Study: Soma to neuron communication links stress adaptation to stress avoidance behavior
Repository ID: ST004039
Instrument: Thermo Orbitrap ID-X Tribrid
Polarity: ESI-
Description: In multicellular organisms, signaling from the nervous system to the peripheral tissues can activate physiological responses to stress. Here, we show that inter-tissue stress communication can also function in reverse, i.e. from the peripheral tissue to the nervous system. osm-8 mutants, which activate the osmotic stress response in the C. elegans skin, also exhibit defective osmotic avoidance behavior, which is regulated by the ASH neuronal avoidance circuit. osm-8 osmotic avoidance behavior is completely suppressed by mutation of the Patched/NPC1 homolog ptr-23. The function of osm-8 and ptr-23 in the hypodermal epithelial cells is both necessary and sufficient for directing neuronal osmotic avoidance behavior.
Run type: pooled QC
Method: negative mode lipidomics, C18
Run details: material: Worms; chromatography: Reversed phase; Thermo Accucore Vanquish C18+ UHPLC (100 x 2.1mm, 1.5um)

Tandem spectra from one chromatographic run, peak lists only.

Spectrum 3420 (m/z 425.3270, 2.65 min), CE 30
m/z 59.0140: 35
m/z 68.8823: 24
m/z 89.0294: 29
m/z 298.0372: 27
m/z 425.3274: 100

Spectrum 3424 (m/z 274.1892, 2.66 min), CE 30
m/z 59.0138: 100
m/z 81.0658: 63
m/z 169.1486: 57
m/z 214.0790: 79

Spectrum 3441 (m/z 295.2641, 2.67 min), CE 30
m/z 120.8625: 10
m/z 160.1055: 12
m/z 272.7919: 13
m/z 295.2662: 100

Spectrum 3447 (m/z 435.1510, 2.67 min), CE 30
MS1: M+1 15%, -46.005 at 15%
m/z 53.8887: 5
m/z 57.0347: 6
m/z 87.7116: 5
m/z 126.6720: 6
m/z 188.5019: 5
m/z 302.0565: 5
m/z 435.1520: 100

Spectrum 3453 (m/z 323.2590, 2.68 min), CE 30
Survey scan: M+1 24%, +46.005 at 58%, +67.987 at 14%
m/z 59.9870: 20
m/z 75.2266: 22
m/z 117.1031: 19
m/z 280.4622: 21
m/z 323.2618: 100

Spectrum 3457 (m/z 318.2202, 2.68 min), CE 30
m/z 59.0138: 100
m/z 59.7173: 28
m/z 62.4466: 25
m/z 191.9853: 29
m/z 235.9755: 72

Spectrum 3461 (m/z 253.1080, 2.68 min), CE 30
m/z 61.8860: 23
m/z 184.0460: 25
m/z 209.1550: 100

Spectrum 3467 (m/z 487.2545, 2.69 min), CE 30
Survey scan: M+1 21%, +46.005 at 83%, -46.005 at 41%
m/z 59.0138: 83
m/z 63.9626: 72
m/z 177.0958: 100
m/z 427.0559: 62

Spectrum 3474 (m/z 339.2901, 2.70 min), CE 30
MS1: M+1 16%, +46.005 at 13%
m/z 339.1515: 7
m/z 339.2025: 18
m/z 339.2498: 10
m/z 339.2911: 100

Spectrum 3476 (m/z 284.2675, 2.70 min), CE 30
m/z 51.9350: 11
m/z 59.0137: 10
m/z 161.9912: 12
m/z 212.1977: 11
m/z 284.2675: 100

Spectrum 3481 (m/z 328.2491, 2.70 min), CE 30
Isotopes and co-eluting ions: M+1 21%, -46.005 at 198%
m/z 59.0137: 100
m/z 86.9454: 50
m/z 92.6129: 47

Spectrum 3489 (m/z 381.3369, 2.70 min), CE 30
m/z 145.9308: 11
m/z 217.0023: 25
m/z 299.2580: 36
m/z 381.3398: 100
